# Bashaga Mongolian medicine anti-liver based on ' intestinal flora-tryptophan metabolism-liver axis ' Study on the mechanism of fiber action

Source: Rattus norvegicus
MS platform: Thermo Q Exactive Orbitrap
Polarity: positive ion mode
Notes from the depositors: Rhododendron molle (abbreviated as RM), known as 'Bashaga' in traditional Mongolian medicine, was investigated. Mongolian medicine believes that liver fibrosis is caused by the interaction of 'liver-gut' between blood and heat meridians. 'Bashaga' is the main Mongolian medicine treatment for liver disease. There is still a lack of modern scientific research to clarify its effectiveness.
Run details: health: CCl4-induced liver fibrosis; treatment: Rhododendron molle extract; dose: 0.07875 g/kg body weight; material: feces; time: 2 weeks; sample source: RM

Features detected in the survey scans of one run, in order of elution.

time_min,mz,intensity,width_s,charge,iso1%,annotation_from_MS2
10.87,523.372,6.3e6,28,2,57,
10.87,545.384,4.7e6,26,2,72,
10.87,495.344,2.8e6,6,-,-,
10.91,501.359,5.4e6,30,2,53,
10.91,525.849,4.0e6,26,2,52,
10.91,455.350,3.9e6,11,-,-,
10.91,503.836,3.5e6,30,2,55,
10.91,425.342,3.5e6,9,-,-,C29H45O2+
10.91,443.352,3.2e6,9,-,-,
10.94,282.279,4.3e6,13,1,21,
10.94,734.504,3.4e6,17,1,53,
10.98,602.426,7.3e6,11,1,39,C32H60NO9+
10.98,690.478,7.0e6,15,1,37,C36H68NO11+
10.98,646.452,7.0e6,13,1,36,C34H64NO10+
10.98,940.656,6.3e6,13,1,58,
10.98,607.381,5.1e6,9,1,33,
10.98,337.167,4.2e6,9,-,-,
10.98,651.407,3.5e6,11,1,41,
10.98,393.352,3.5e6,9,1,34,
10.98,695.434,3.5e6,13,1,41,
10.98,945.612,3.2e6,9,1,50,
10.98,463.303,3.0e6,15,1,29,
10.98,479.346,2.9e6,30,2,61,
10.98,371.240,2.7e6,17,1,21,
11.01,896.630,7.4e6,13,1,55,
11.01,411.362,6.9e6,17,1,26,C29H47O+
11.01,497.360,5.6e6,9,1,31,
11.01,901.585,3.2e6,13,1,57,
11.01,481.823,3.0e6,28,2,64,
11.01,535.303,2.7e6,9,-,-,
11.05,499.340,2.0e7,9,1,29,
11.05,852.604,8.5e6,21,1,47,
11.05,459.347,8.2e6,9,1,30,
11.05,808.577,6.5e6,24,1,54,
11.05,501.298,4.1e6,6,-,-,
11.05,857.559,3.4e6,21,1,55,
11.08,356.316,4.8e6,9,-,-,C21H41NO3 [M+H]+
11.08,813.533,2.7e6,26,1,51,
11.12,270.279,5.3e6,6,1,18,
11.16,764.551,8.5e6,24,1,47,
